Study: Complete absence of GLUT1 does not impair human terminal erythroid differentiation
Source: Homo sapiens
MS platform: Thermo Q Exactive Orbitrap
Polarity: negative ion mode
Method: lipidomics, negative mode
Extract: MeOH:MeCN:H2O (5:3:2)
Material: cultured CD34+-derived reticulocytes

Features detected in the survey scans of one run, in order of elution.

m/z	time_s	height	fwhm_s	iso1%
369.192	265	2.0e4	15	-
269.140	265	2.0e4	27	-
285.098	265	1.9e4	16	-
241.056	265	1.6e4	7	-
366.268	265	1.3e4	5	-
526.253	265	1.1e5	75	-
279.064	265	4.7e4	60	-
429.213	265	2.5e4	58	-
650.140	265	2.4e4	49	-
253.181	265	2.1e4	9	-
786.674	265	2.1e4	11	-
225.149	265	2.0e4	24	-
398.116	265	1.6e4	6	-
306.135	265	1.6e4	3	-
359.172	265	3.2e4	67	-
347.172	265	1.9e4	13	-
567.007	265	1.8e4	17	-
773.634	265	1.6e4	6	-
326.188	266	3.5e4	64	-
283.192	266	2.7e4	67	-
197.081	266	2.3e4	60	-
376.185	266	1.9e4	36	-
311.169	266	1.6e5	67	-
221.081	266	4.4e4	72	-
389.182	266	2.9e4	60	-
327.145	266	2.7e4	61	-
413.218	266	2.0e4	22	-
227.973	266	1.7e4	22	-
219.875	266	1.7e4	7	-
141.091	266	1.6e4	14	-
167.037	266	1.6e4	5	-
290.000	266	1.4e4	5	-
283.119	267	2.4e4	56	-
327.181	267	2.2e4	46	-
421.187	267	2.0e4	26	-
587.340	267	2.0e4	5	-
191.107	267	1.9e4	12	-
178.977	267	1.7e4	17	-
339.200	267	9.3e4	69	-
206.974	267	5.3e4	49	-
431.229	267	2.8e4	63	-
211.097	267	2.1e4	16	-
343.213	267	2.1e4	21	-
169.050	267	1.9e4	7	-
353.200	267	1.8e4	8	-
381.374	267	1.5e4	5	-
170.910	267	1.5e4	4	-
457.209	267	1.4e4	3	-
417.192	268	1.3e5	76	29
257.103	268	4.1e4	79	-
371.208	268	2.4e4	61	-
475.382	268	1.9e4	5	-
357.228	268	1.8e4	9	-
375.182	268	8.3e4	73	-
311.150	268	1.9e4	17	-
333.156	268	1.9e4	17	-
695.300	268	1.8e4	40	-
325.185	268	1.6e5	67	-
299.259	268	4.2e4	72	-
255.124	268	3.1e4	69	-
215.165	268	2.3e4	58	-
287.187	268	1.8e4	12	-
453.395	268	1.3e4	4	-
257.140	269	4.6e4	67	-
391.286	269	4.0e4	70	-
286.000	269	3.4e4	29	-
423.385	269	1.9e4	24	-
417.213	270	2.9e4	59	-
761.391	270	2.2e4	26	-
269.176	270	2.0e4	42	-
271.941	270	1.9e4	17	-
459.224	270	1.9e4	19	-
425.364	270	1.8e4	15	-
877.146	270	1.6e4	5	-
701.334	270	3.0e4	65	-
527.256	270	2.7e4	64	-
172.097	270	1.4e4	6	-
567.297	270	3.2e4	66	-
417.323	270	2.2e4	27	-
431.193	270	2.1e4	15	-
301.145	271	7.6e4	76	-
145.864	271	3.6e4	11	-
243.124	271	3.5e4	78	-
315.181	271	3.1e4	64	-
331.140	271	3.1e4	68	-
479.256	271	2.5e4	59	-
283.155	271	2.4e4	61	-
311.223	271	1.8e4	13	-
445.208	271	1.6e4	5	-
495.216	271	1.6e4	4	-
199.061	271	1.5e4	3	-
304.086	271	5.2e4	64	-
369.301	271	2.6e4	62	-
744.141	271	1.8e4	11	-
137.027	272	4.5e4	72	-
345.156	272	3.5e4	68	-
317.197	272	1.8e4	8	-
207.070	272	1.8e4	16	-
131.070	272	1.5e4	6	-
477.214	272	7.0e4	71	-
